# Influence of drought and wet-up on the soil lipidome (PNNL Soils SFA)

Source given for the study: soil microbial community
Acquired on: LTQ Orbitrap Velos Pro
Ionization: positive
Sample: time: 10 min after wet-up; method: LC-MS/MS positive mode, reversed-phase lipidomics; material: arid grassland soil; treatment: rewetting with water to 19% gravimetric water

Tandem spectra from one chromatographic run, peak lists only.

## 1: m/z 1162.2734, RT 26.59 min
| m/z | rel. int. |
|---|---|
| 580.638 | 491 |
| 581.641 | 999 |
| 582.644 | 479 |

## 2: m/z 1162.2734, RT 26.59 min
| m/z | rel. int. |
|---|---|
| 580.761 | 485 |
| 581.727 | 999 |
| 582.682 | 481 |

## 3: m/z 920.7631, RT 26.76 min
| m/z | rel. int. |
|---|---|
| 595.602 | 150 |
| 597.655 | 135 |
| 598.639 | 60 |
| 599.624 | 98 |
| 623.615 | 175 |
| 625.650 | 302 |
| 627.661 | 44 |
| 885.891 | 70 |
| 903.202 | 103 |
| 903.893 | 999 |

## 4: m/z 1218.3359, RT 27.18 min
| m/z | rel. int. |
|---|---|
| 608.669 | 495 |
| 609.672 | 999 |
| 610.675 | 489 |

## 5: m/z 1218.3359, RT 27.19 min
| m/z | rel. int. |
|---|---|
| 608.847 | 607 |
| 609.782 | 999 |
| 610.736 | 493 |

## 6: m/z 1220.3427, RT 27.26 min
| m/z | rel. int. |
|---|---|
| 608.669 | 148 |
| 609.672 | 677 |
| 610.675 | 999 |
| 611.678 | 662 |
| 612.682 | 174 |

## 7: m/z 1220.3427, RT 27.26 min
| m/z | rel. int. |
|---|---|
| 608.834 | 177 |
| 609.799 | 663 |
| 610.793 | 999 |
| 611.774 | 635 |
| 612.842 | 183 |

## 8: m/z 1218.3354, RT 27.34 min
| m/z | rel. int. |
|---|---|
| 608.669 | 499 |
| 609.672 | 999 |
| 610.675 | 504 |

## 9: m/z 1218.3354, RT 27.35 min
| m/z | rel. int. |
|---|---|
| 608.829 | 544 |
| 609.762 | 999 |
| 610.736 | 554 |

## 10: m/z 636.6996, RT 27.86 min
| m/z | rel. int. |
|---|---|
| 324.427 | 164 |
| 352.479 | 193 |
| 618.907 | 999 |
| 619.878 | 147 |

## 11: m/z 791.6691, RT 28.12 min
| m/z | rel. int. |
|---|---|
| 187.035 | 335 |
| 499.552 | 99 |
| 501.544 | 73 |
| 513.473 | 73 |
| 515.568 | 82 |
| 527.467 | 170 |
| 529.566 | 69 |
| 541.585 | 111 |
| 567.518 | 70 |
| 569.614 | 165 |
| 581.545 | 85 |
| 595.644 | 444 |
| 605.693 | 530 |
| 609.591 | 361 |
| 617.708 | 623 |
| 655.684 | 150 |
| 665.677 | 164 |
| 681.795 | 94 |
| 695.847 | 103 |
| 709.761 | 70 |
| 735.770 | 133 |
| 773.805 | 999 |

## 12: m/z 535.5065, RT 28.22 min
| m/z | rel. int. |
|---|---|
| 123.024 | 206 |
| 125.143 | 119 |
| 135.070 | 157 |
| 137.106 | 149 |
| 149.041 | 207 |
| 163.047 | 256 |
| 219.180 | 104 |
| 225.115 | 192 |
| 237.141 | 178 |
| 261.305 | 325 |
| 279.204 | 999 |
| 281.272 | 310 |
| 293.207 | 235 |
| 295.266 | 116 |
| 297.290 | 131 |
| 299.308 | 142 |
| 309.188 | 112 |
| 343.158 | 106 |
| 399.375 | 113 |
| 411.340 | 110 |
| 467.356 | 564 |
| 517.368 | 387 |

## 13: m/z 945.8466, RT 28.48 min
| m/z | rel. int. |
|---|---|
| 645.641 | 60 |
| 648.578 | 40 |
| 662.940 | 54 |
| 675.633 | 42 |
| 855.789 | 61 |
| 887.541 | 67 |
| 888.147 | 49 |
| 909.964 | 129 |
| 914.079 | 48 |
| 927.803 | 999 |
| 928.922 | 231 |

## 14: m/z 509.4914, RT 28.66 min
| m/z | rel. int. |
|---|---|
| 113.129 | 291 |
| 123.065 | 367 |
| 125.113 | 139 |
| 127.126 | 334 |
| 137.123 | 242 |
| 139.178 | 185 |
| 141.147 | 310 |
| 155.022 | 148 |
| 165.141 | 207 |
| 169.163 | 277 |
| 179.126 | 113 |
| 183.202 | 155 |
| 207.219 | 165 |
| 211.116 | 483 |
| 225.226 | 139 |
| 243.238 | 130 |
| 249.246 | 545 |
| 267.203 | 755 |
| 283.254 | 999 |
| 385.294 | 111 |
| 441.402 | 113 |
| 491.485 | 287 |

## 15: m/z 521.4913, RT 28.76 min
| m/z | rel. int. |
|---|---|
| 109.146 | 189 |
| 123.111 | 254 |
| 125.120 | 87 |
| 135.118 | 220 |
| 137.041 | 200 |
| 141.121 | 67 |
| 149.140 | 101 |
| 163.103 | 135 |
| 165.163 | 97 |
| 177.203 | 167 |
| 179.130 | 125 |
| 191.150 | 141 |
| 205.191 | 76 |
| 219.181 | 156 |
| 223.211 | 66 |
| 237.208 | 92 |
| 261.271 | 328 |
| 267.321 | 100 |
| 279.239 | 999 |
| 283.315 | 220 |
| 293.323 | 124 |
| 503.505 | 214 |

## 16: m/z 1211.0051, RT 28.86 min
| m/z | rel. int. |
|---|---|
| 536.572 | 48 |
| 593.642 | 54 |
| 623.152 | 63 |
| 737.643 | 74 |
| 782.697 | 42 |
| 897.036 | 49 |
| 900.977 | 60 |
| 916.875 | 63 |
| 930.423 | 83 |
| 956.892 | 75 |
| 983.338 | 43 |
| 994.129 | 43 |
| 1123.643 | 50 |
| 1153.335 | 57 |
| 1162.064 | 79 |
| 1165.609 | 43 |
| 1166.855 | 66 |
| 1176.150 | 52 |
| 1180.302 | 64 |
| 1192.411 | 103 |
| 1193.189 | 999 |
| 1193.949 | 79 |

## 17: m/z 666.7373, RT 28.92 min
| m/z | rel. int. |
|---|---|
| 648.041 | 999 |
| 649.014 | 141 |

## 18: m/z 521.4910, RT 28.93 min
| m/z | rel. int. |
|---|---|
| 109.067 | 71 |
| 121.064 | 105 |
| 123.078 | 127 |
| 135.058 | 118 |
| 137.041 | 95 |
| 149.192 | 127 |
| 151.084 | 70 |
| 163.171 | 105 |
| 177.144 | 86 |
| 191.152 | 118 |
| 219.170 | 87 |
| 225.242 | 455 |
| 237.256 | 145 |
| 239.281 | 119 |
| 261.143 | 589 |
| 265.290 | 183 |
| 267.297 | 109 |
| 279.254 | 999 |
| 283.310 | 201 |
| 293.230 | 287 |
| 295.212 | 209 |
| 503.532 | 152 |

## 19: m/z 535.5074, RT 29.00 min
| m/z | rel. int. |
|---|---|
| 123.077 | 160 |
| 135.068 | 104 |
| 149.153 | 124 |
| 163.127 | 79 |
| 177.146 | 88 |
| 219.212 | 113 |
| 225.248 | 166 |
| 237.213 | 122 |
| 249.279 | 114 |
| 251.267 | 177 |
| 261.294 | 183 |
| 265.164 | 249 |
| 267.239 | 166 |
| 279.261 | 286 |
| 281.287 | 156 |
| 293.222 | 191 |
| 343.228 | 88 |
| 399.320 | 140 |
| 411.350 | 112 |
| 461.550 | 87 |
| 467.272 | 999 |
| 517.564 | 539 |

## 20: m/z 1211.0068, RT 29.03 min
| m/z | rel. int. |
|---|---|
| 321.253 | 61 |
| 529.772 | 61 |
| 812.691 | 67 |
| 845.557 | 68 |
| 912.956 | 61 |
| 916.845 | 59 |
| 922.126 | 59 |
| 926.969 | 74 |
| 953.351 | 59 |
| 1005.003 | 67 |
| 1150.627 | 67 |
| 1152.576 | 111 |
| 1153.190 | 58 |
| 1165.578 | 102 |
| 1172.251 | 68 |
| 1175.148 | 79 |
| 1176.005 | 155 |
| 1179.153 | 170 |
| 1192.122 | 298 |
| 1193.124 | 999 |
| 1193.977 | 193 |
| 1194.724 | 59 |

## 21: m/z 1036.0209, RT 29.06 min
| m/z | rel. int. |
|---|---|
| 475.505 | 118 |
| 489.541 | 119 |
| 511.461 | 195 |
| 525.508 | 208 |
| 529.508 | 67 |
| 543.611 | 53 |
| 567.554 | 74 |
| 581.485 | 157 |
| 585.669 | 105 |
| 599.623 | 126 |
| 603.648 | 50 |
| 617.728 | 77 |
| 943.972 | 162 |
| 962.055 | 573 |
| 980.156 | 40 |
| 1000.163 | 67 |
| 1017.447 | 82 |
| 1018.133 | 999 |

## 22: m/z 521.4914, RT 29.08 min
| m/z | rel. int. |
|---|---|
| 121.109 | 162 |
| 123.101 | 281 |
| 125.068 | 188 |
| 137.133 | 286 |
| 141.145 | 151 |
| 149.174 | 125 |
| 155.156 | 161 |
| 205.225 | 161 |
| 209.210 | 133 |
| 237.259 | 430 |
| 239.118 | 151 |
| 251.307 | 214 |
| 253.251 | 195 |
| 265.274 | 361 |
| 267.296 | 420 |
| 275.323 | 153 |
| 279.260 | 999 |
| 293.242 | 318 |
| 295.289 | 651 |
| 339.408 | 117 |
| 503.432 | 770 |
| 504.347 | 143 |

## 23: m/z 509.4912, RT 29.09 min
| m/z | rel. int. |
|---|---|
| 109.141 | 70 |
| 111.106 | 129 |
| 113.132 | 65 |
| 123.123 | 87 |
| 125.147 | 56 |
| 127.113 | 80 |
| 137.123 | 63 |
| 141.164 | 120 |
| 155.076 | 48 |
| 183.189 | 50 |
| 193.218 | 49 |
| 207.210 | 40 |
| 211.207 | 101 |
| 225.259 | 67 |
| 243.239 | 74 |
| 249.315 | 120 |
| 267.274 | 225 |
| 283.223 | 999 |
| 441.420 | 40 |
| 491.472 | 128 |

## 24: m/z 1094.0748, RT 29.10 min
| m/z | rel. int. |
|---|---|
| 519.539 | 23 |
| 527.609 | 20 |
| 681.739 | 53 |
| 683.917 | 22 |
| 765.860 | 20 |
| 782.941 | 21 |
| 822.945 | 22 |
| 827.906 | 31 |
| 837.340 | 28 |
| 837.947 | 22 |
| 1007.419 | 24 |
| 1051.089 | 26 |
| 1058.110 | 56 |
| 1066.123 | 40 |
| 1076.160 | 500 |
| 1094.082 | 999 |

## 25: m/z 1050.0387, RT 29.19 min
| m/z | rel. int. |
|---|---|
| 471.530 | 51 |
| 489.655 | 145 |
| 503.718 | 45 |
| 507.576 | 146 |
| 525.641 | 284 |
| 543.678 | 90 |
| 563.707 | 45 |
| 581.774 | 138 |
| 599.621 | 160 |
| 613.737 | 46 |
| 617.694 | 82 |
| 957.677 | 46 |
| 958.286 | 113 |
| 976.115 | 424 |
| 994.276 | 70 |
| 1014.228 | 46 |
| 1032.147 | 999 |

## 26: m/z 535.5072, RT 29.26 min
| m/z | rel. int. |
|---|---|
| 121.072 | 191 |
| 123.119 | 150 |
| 135.087 | 257 |
| 137.156 | 118 |
| 149.178 | 171 |
| 151.176 | 117 |
| 177.155 | 119 |
| 191.128 | 128 |
| 225.199 | 154 |
| 239.246 | 174 |
| 261.240 | 387 |
| 265.150 | 747 |
| 275.288 | 127 |
| 279.215 | 897 |
| 293.293 | 495 |
| 296.318 | 439 |
| 297.328 | 333 |
| 307.276 | 127 |
| 399.368 | 112 |
| 411.233 | 108 |
| 467.287 | 999 |
| 517.500 | 234 |

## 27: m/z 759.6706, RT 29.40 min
| m/z | rel. int. |
|---|---|
| 665.694 | 332 |
| 683.706 | 437 |
| 701.714 | 999 |
| 741.901 | 42 |

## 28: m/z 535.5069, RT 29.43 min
| m/z | rel. int. |
|---|---|
| 123.104 | 114 |
| 135.079 | 137 |
| 149.150 | 84 |
| 219.256 | 88 |
| 225.178 | 217 |
| 239.179 | 318 |
| 251.296 | 205 |
| 261.220 | 359 |
| 265.322 | 195 |
| 267.323 | 91 |
| 269.159 | 95 |
| 279.210 | 666 |
| 293.234 | 329 |
| 297.323 | 102 |
| 309.300 | 312 |
| 339.387 | 84 |
| 341.238 | 84 |
| 343.199 | 180 |
| 399.330 | 105 |
| 411.289 | 93 |
| 467.314 | 999 |
| 517.567 | 391 |

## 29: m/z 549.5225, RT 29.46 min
| m/z | rel. int. |
|---|---|
| 121.112 | 102 |
| 123.134 | 129 |
| 135.097 | 169 |
| 137.062 | 81 |
| 149.046 | 129 |
| 163.045 | 121 |
| 177.012 | 96 |
| 191.156 | 78 |
| 261.231 | 342 |
| 279.204 | 879 |
| 285.179 | 121 |
| 293.118 | 88 |
| 311.220 | 260 |
| 323.301 | 78 |
| 341.202 | 138 |
| 357.288 | 79 |
| 413.225 | 135 |
| 425.281 | 112 |
| 465.463 | 96 |
| 481.314 | 999 |
| 531.356 | 477 |
| 532.353 | 92 |

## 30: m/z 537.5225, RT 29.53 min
| m/z | rel. int. |
|---|---|
| 123.081 | 281 |
| 137.136 | 250 |
| 151.154 | 188 |
| 153.173 | 170 |
| 155.161 | 276 |
| 183.219 | 141 |
| 211.198 | 275 |
| 225.256 | 249 |
| 239.201 | 341 |
| 253.299 | 232 |
| 263.279 | 230 |
| 267.254 | 714 |
| 271.228 | 181 |
| 281.331 | 867 |
| 283.279 | 139 |
| 297.320 | 400 |
| 311.280 | 645 |
| 341.309 | 147 |
| 469.383 | 245 |
| 504.134 | 400 |
| 519.346 | 999 |
| 520.268 | 909 |

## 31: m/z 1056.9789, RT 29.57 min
| m/z | rel. int. |
|---|---|
| 535.742 | 56 |
| 629.737 | 64 |
| 804.545 | 44 |
| 815.104 | 76 |
| 899.725 | 42 |
| 970.146 | 53 |
| 988.818 | 47 |
| 1009.195 | 61 |
| 1015.221 | 78 |
| 1021.085 | 147 |
| 1022.258 | 70 |
| 1025.332 | 91 |
| 1038.405 | 76 |
| 1039.100 | 999 |
| 1039.995 | 281 |

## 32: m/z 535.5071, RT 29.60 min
| m/z | rel. int. |
|---|---|
| 135.127 | 63 |
| 155.185 | 92 |
| 219.173 | 64 |
| 239.199 | 54 |
| 251.278 | 137 |
| 253.201 | 95 |
| 261.208 | 195 |
| 265.262 | 85 |
| 267.315 | 107 |
| 279.163 | 348 |
| 296.322 | 77 |
| 309.267 | 102 |
| 323.307 | 60 |
| 339.308 | 147 |
| 341.201 | 105 |
| 343.211 | 140 |
| 399.323 | 147 |
| 411.172 | 77 |
| 467.281 | 999 |
| 517.423 | 326 |
| 518.370 | 66 |
| 519.217 | 65 |

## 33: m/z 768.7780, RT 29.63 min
| m/z | rel. int. |
|---|---|
| 500.534 | 74 |
| 509.547 | 54 |
| 528.660 | 59 |
| 542.648 | 83 |
| 637.825 | 143 |
| 749.814 | 66 |
| 750.839 | 423 |
| 751.790 | 999 |

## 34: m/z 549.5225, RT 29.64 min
| m/z | rel. int. |
|---|---|
| 121.149 | 70 |
| 123.090 | 73 |
| 135.109 | 120 |
| 137.161 | 86 |
| 149.133 | 73 |
| 151.132 | 75 |
| 225.150 | 327 |
| 237.270 | 107 |
| 239.180 | 153 |
| 253.277 | 111 |
| 261.226 | 363 |
| 265.261 | 130 |
| 279.193 | 589 |
| 293.249 | 208 |
| 307.337 | 72 |
| 311.275 | 89 |
| 321.306 | 154 |
| 357.296 | 87 |
| 413.416 | 103 |
| 481.328 | 999 |
| 531.400 | 399 |
| 532.485 | 169 |

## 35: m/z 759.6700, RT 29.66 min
| m/z | rel. int. |
|---|---|
| 665.698 | 357 |
| 683.730 | 440 |
| 701.695 | 999 |

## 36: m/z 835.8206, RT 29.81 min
| m/z | rel. int. |
|---|---|
| 95.085 | 999 |
| 97.100 | 710 |
| 109.101 | 793 |
| 134.892 | 623 |
| 140.944 | 613 |
| 163.148 | 900 |
| 187.115 | 623 |
| 223.789 | 537 |
| 308.697 | 638 |
| 369.929 | 798 |
| 381.218 | 633 |
| 433.662 | 661 |
| 479.908 | 731 |
| 740.090 | 788 |

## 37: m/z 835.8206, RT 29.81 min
| m/z | rel. int. |
|---|---|
| 423.418 | 74 |
| 425.426 | 46 |
| 465.531 | 47 |
| 552.831 | 68 |
| 556.631 | 44 |
| 557.599 | 44 |
| 564.755 | 67 |
| 565.677 | 49 |
| 567.666 | 58 |
| 578.729 | 45 |
| 579.703 | 73 |
| 747.962 | 43 |
| 751.709 | 50 |
| 777.795 | 65 |
| 790.009 | 87 |
| 791.281 | 46 |
| 799.673 | 71 |
| 801.063 | 53 |
| 805.096 | 80 |
| 807.530 | 84 |
| 817.806 | 999 |
| 818.879 | 323 |

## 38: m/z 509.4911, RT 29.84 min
| m/z | rel. int. |
|---|---|
| 111.133 | 260 |
| 123.145 | 236 |
| 125.116 | 257 |
| 127.093 | 244 |
| 139.160 | 87 |
| 141.040 | 213 |
| 151.167 | 310 |
| 165.166 | 238 |
| 179.173 | 63 |
| 183.216 | 201 |
| 211.181 | 409 |
| 243.289 | 187 |
| 249.307 | 491 |
| 267.256 | 999 |
| 283.327 | 929 |
| 397.479 | 65 |
| 441.360 | 242 |
| 473.477 | 102 |
| 481.341 | 77 |
| 489.247 | 63 |
| 490.262 | 74 |
| 491.498 | 321 |

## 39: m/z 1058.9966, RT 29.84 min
| m/z | rel. int. |
|---|---|
| 503.652 | 70 |
| 521.559 | 53 |
| 588.589 | 47 |
| 648.691 | 54 |
| 737.869 | 87 |
| 776.938 | 113 |
| 781.457 | 66 |
| 802.939 | 147 |
| 804.799 | 60 |
| 818.053 | 62 |
| 819.099 | 49 |
| 838.782 | 46 |
| 879.234 | 82 |
| 983.210 | 51 |
| 1001.088 | 50 |
| 1011.332 | 46 |
| 1020.293 | 66 |
| 1023.361 | 182 |
| 1027.023 | 83 |
| 1028.301 | 48 |
| 1041.148 | 999 |
| 1042.112 | 590 |

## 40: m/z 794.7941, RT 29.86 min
| m/z | rel. int. |
|---|---|
| 412.482 | 89 |
| 509.623 | 221 |
| 514.709 | 105 |
| 521.814 | 91 |
| 525.605 | 89 |
| 526.741 | 92 |
| 527.585 | 266 |
| 528.524 | 222 |
| 537.665 | 164 |
| 540.560 | 171 |
| 600.688 | 82 |
| 605.705 | 107 |
| 632.610 | 92 |
| 651.596 | 172 |
| 712.920 | 96 |
| 735.541 | 117 |
| 759.072 | 85 |
| 767.103 | 159 |
| 768.991 | 361 |
| 777.002 | 999 |
| 778.044 | 426 |
| 779.040 | 117 |

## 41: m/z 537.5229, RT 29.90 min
| m/z | rel. int. |
|---|---|
| 123.114 | 52 |
| 125.129 | 45 |
| 127.054 | 92 |
| 141.106 | 62 |
| 151.174 | 72 |
| 155.038 | 174 |
| 169.091 | 54 |
| 211.131 | 102 |
| 253.214 | 57 |
| 267.225 | 148 |
| 271.303 | 98 |
| 281.100 | 167 |
| 297.278 | 82 |
| 311.312 | 999 |
| 455.416 | 41 |
| 469.418 | 96 |
| 481.532 | 55 |
| 504.259 | 98 |
| 519.329 | 267 |
| 520.299 | 183 |
| 531.783 | 59 |

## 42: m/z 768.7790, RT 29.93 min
| m/z | rel. int. |
|---|---|
| 523.646 | 96 |
| 539.534 | 97 |
| 540.509 | 41 |
| 637.900 | 140 |
| 709.687 | 41 |
| 710.802 | 76 |
| 750.179 | 138 |
| 751.066 | 511 |
| 751.915 | 999 |

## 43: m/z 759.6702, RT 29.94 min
| m/z | rel. int. |
|---|---|
| 665.697 | 338 |
| 683.686 | 461 |
| 701.657 | 999 |
| 702.294 | 49 |

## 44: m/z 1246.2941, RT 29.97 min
| m/z | rel. int. |
|---|---|
| 615.780 | 75 |
| 633.810 | 47 |
| 651.670 | 112 |
| 668.742 | 47 |
| 669.763 | 999 |
| 1210.348 | 44 |
| 1227.744 | 108 |
| 1228.424 | 719 |
| 1246.307 | 172 |

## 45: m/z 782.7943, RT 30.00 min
| m/z | rel. int. |
|---|---|
| 115.136 | 61 |
| 123.117 | 53 |
| 166.844 | 65 |
| 176.928 | 59 |
| 184.028 | 59 |
| 219.244 | 61 |
| 262.253 | 169 |
| 276.268 | 187 |
| 280.268 | 75 |
| 282.946 | 56 |
| 290.284 | 999 |
| 304.299 | 300 |
| 346.026 | 60 |
| 489.591 | 71 |
| 500.479 | 75 |
| 528.511 | 229 |
| 621.189 | 58 |
| 665.751 | 67 |
| 726.592 | 218 |

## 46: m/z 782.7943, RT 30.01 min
| m/z | rel. int. |
|---|---|
| 262.231 | 93 |
| 290.338 | 504 |
| 500.538 | 283 |
| 502.696 | 99 |
| 514.588 | 202 |
| 528.543 | 999 |
| 540.465 | 144 |
| 542.563 | 654 |
| 554.756 | 86 |
| 556.687 | 146 |
| 664.740 | 69 |
| 665.849 | 333 |
| 726.734 | 485 |
| 727.491 | 78 |
| 746.733 | 56 |
| 750.780 | 59 |
| 751.757 | 85 |
| 754.061 | 89 |
| 754.905 | 219 |
| 756.137 | 53 |
| 764.728 | 653 |
| 765.608 | 202 |

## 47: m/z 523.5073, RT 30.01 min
| m/z | rel. int. |
|---|---|
| 123.075 | 242 |
| 125.146 | 210 |
| 127.163 | 136 |
| 137.181 | 203 |
| 141.102 | 222 |
| 151.110 | 174 |
| 153.085 | 175 |
| 165.068 | 115 |
| 169.206 | 345 |
| 179.166 | 162 |
| 211.133 | 634 |
| 239.264 | 149 |
| 249.207 | 514 |
| 253.231 | 162 |
| 257.256 | 259 |
| 267.217 | 702 |
| 297.367 | 740 |
| 455.455 | 336 |
| 463.444 | 144 |
| 467.311 | 148 |
| 487.546 | 148 |
| 505.460 | 999 |

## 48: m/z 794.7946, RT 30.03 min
| m/z | rel. int. |
|---|---|
| 507.549 | 80 |
| 509.767 | 82 |
| 521.540 | 128 |
| 523.617 | 119 |
| 535.543 | 260 |
| 536.736 | 101 |
| 537.763 | 171 |
| 538.642 | 138 |
| 541.044 | 114 |
| 542.581 | 60 |
| 549.663 | 125 |
| 639.653 | 79 |
| 640.628 | 111 |
| 750.778 | 62 |
| 758.605 | 102 |
| 767.172 | 75 |
| 767.924 | 84 |
| 768.910 | 84 |
| 775.359 | 63 |
| 776.279 | 331 |
| 776.935 | 999 |
| 777.751 | 368 |

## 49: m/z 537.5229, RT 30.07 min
| m/z | rel. int. |
|---|---|
| 111.125 | 107 |
| 125.098 | 71 |
| 127.103 | 171 |
| 137.066 | 108 |
| 141.154 | 156 |
| 151.196 | 100 |
| 155.069 | 223 |
| 165.206 | 76 |
| 169.118 | 89 |
| 183.163 | 241 |
| 193.209 | 106 |
| 211.203 | 333 |
| 249.179 | 221 |
| 253.242 | 93 |
| 267.251 | 540 |
| 297.311 | 280 |
| 298.362 | 89 |
| 299.078 | 83 |
| 311.264 | 999 |
| 468.762 | 80 |
| 519.486 | 456 |
| 520.263 | 260 |

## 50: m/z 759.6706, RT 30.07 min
| m/z | rel. int. |
|---|---|
| 665.682 | 340 |
| 683.687 | 458 |
| 701.685 | 999 |

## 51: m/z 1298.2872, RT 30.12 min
| m/z | rel. int. |
|---|---|
| 555.757 | 90 |
| 557.822 | 120 |
| 571.771 | 44 |
| 573.809 | 74 |
| 595.853 | 40 |
| 611.769 | 77 |
| 613.738 | 158 |
| 629.765 | 58 |
| 631.769 | 131 |
| 649.649 | 125 |
| 667.865 | 101 |
| 687.812 | 114 |
| 705.841 | 216 |
| 723.776 | 223 |
| 741.838 | 340 |
| 1031.941 | 50 |
| 1206.464 | 149 |
| 1224.471 | 271 |
| 1242.263 | 48 |
| 1262.490 | 153 |
| 1280.439 | 999 |
| 1281.429 | 50 |

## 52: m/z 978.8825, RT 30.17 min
| m/z | rel. int. |
|---|---|
| 95.085 | 885 |
| 97.101 | 407 |
| 109.101 | 626 |
| 123.115 | 494 |
| 135.117 | 462 |
| 168.200 | 482 |
| 200.825 | 474 |
| 203.179 | 429 |
| 218.047 | 368 |
| 252.949 | 360 |
| 282.315 | 999 |
| 291.697 | 381 |
| 383.397 | 427 |
| 387.441 | 406 |
| 393.332 | 621 |
| 524.571 | 494 |
| 654.266 | 376 |
| 679.561 | 768 |
| 771.935 | 419 |
| 808.773 | 407 |
| 827.015 | 580 |
| 868.440 | 457 |

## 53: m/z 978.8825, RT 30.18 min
| m/z | rel. int. |
|---|---|
| 282.280 | 99 |
| 679.631 | 999 |
| 693.673 | 107 |
| 960.993 | 69 |
| 961.967 | 130 |

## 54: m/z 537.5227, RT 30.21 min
| m/z | rel. int. |
|---|---|
| 113.142 | 219 |
| 123.156 | 362 |
| 137.137 | 354 |
| 139.110 | 158 |
| 155.197 | 355 |
| 165.209 | 260 |
| 169.170 | 307 |
| 183.237 | 156 |
| 193.210 | 230 |
| 211.179 | 449 |
| 253.262 | 210 |
| 267.303 | 822 |
| 271.293 | 168 |
| 281.331 | 177 |
| 282.161 | 167 |
| 311.320 | 999 |
| 469.427 | 295 |
| 504.177 | 197 |
| 518.573 | 156 |
| 519.490 | 746 |
| 520.387 | 709 |
| 521.262 | 197 |

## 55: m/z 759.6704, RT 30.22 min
| m/z | rel. int. |
|---|---|
| 665.681 | 334 |
| 683.723 | 456 |
| 701.712 | 999 |

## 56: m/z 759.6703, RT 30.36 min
| m/z | rel. int. |
|---|---|
| 665.730 | 372 |
| 683.734 | 428 |
| 701.740 | 999 |

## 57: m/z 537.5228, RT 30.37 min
| m/z | rel. int. |
|---|---|
| 123.129 | 194 |
| 127.152 | 149 |
| 137.096 | 134 |
| 155.074 | 209 |
| 165.076 | 95 |
| 169.189 | 184 |
| 193.177 | 165 |
| 211.184 | 355 |
| 249.139 | 242 |
| 267.170 | 530 |
| 271.254 | 110 |
| 281.266 | 282 |
| 282.132 | 145 |
| 311.259 | 533 |
| 468.222 | 141 |
| 469.397 | 416 |
| 477.376 | 125 |
| 504.190 | 217 |
| 518.422 | 149 |
| 519.523 | 999 |
| 520.236 | 486 |
| 521.172 | 115 |

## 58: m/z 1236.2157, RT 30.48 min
| m/z | rel. int. |
|---|---|
| 553.689 | 117 |
| 555.661 | 57 |
| 569.624 | 41 |
| 609.683 | 84 |
| 627.654 | 252 |
| 629.662 | 69 |
| 645.714 | 122 |
| 663.685 | 999 |
| 665.641 | 254 |
| 1200.333 | 85 |
| 1218.284 | 895 |

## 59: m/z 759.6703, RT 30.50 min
| m/z | rel. int. |
|---|---|
| 665.721 | 339 |
| 683.723 | 448 |
| 701.696 | 999 |

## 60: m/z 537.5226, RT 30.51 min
| m/z | rel. int. |
|---|---|
| 123.103 | 149 |
| 127.120 | 264 |
| 141.039 | 291 |
| 155.064 | 235 |
| 169.153 | 211 |
| 193.172 | 253 |
| 211.258 | 382 |
| 225.201 | 152 |
| 249.222 | 392 |
| 253.283 | 218 |
| 267.241 | 640 |
| 271.255 | 274 |
| 297.254 | 201 |
| 311.348 | 912 |
| 468.431 | 212 |
| 469.426 | 642 |
| 501.524 | 215 |
| 504.182 | 277 |
| 509.532 | 149 |
| 519.430 | 999 |
| 520.211 | 855 |
| 520.999 | 147 |

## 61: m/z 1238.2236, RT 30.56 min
| m/z | rel. int. |
|---|---|
| 554.688 | 58 |
| 555.585 | 64 |
| 627.695 | 43 |
| 628.677 | 120 |
| 629.732 | 87 |
| 630.759 | 51 |
| 646.739 | 51 |
| 663.693 | 276 |
| 664.726 | 500 |
| 665.716 | 412 |
| 666.697 | 125 |
| 667.787 | 54 |
| 1202.188 | 78 |
| 1220.294 | 999 |

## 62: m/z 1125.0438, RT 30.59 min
| m/z | rel. int. |
|---|---|
| 559.687 | 55 |
| 745.659 | 67 |
| 851.896 | 49 |
| 858.026 | 58 |
| 883.893 | 110 |
| 888.252 | 55 |
| 911.946 | 48 |
| 1053.388 | 49 |
| 1056.756 | 74 |
| 1057.523 | 55 |
| 1064.128 | 68 |
| 1066.140 | 93 |
| 1067.970 | 48 |
| 1080.280 | 65 |
| 1081.960 | 80 |
| 1088.905 | 74 |
| 1089.922 | 92 |
| 1090.836 | 127 |
| 1092.480 | 71 |
| 1098.470 | 50 |
| 1108.019 | 999 |
| 1108.754 | 179 |

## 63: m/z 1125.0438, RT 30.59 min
| m/z | rel. int. |
|---|---|
| 589.442 | 57 |
| 664.864 | 53 |
| 713.083 | 55 |
| 714.757 | 41 |
| 868.907 | 48 |
| 882.920 | 50 |
| 970.329 | 46 |
| 1023.308 | 49 |
| 1056.096 | 53 |
| 1056.898 | 49 |
| 1066.589 | 48 |
| 1078.642 | 87 |
| 1083.523 | 73 |
| 1089.276 | 68 |
| 1090.416 | 83 |
| 1093.171 | 84 |
| 1104.055 | 48 |
| 1105.529 | 62 |
| 1107.119 | 999 |
| 1108.166 | 155 |
| 1116.355 | 51 |
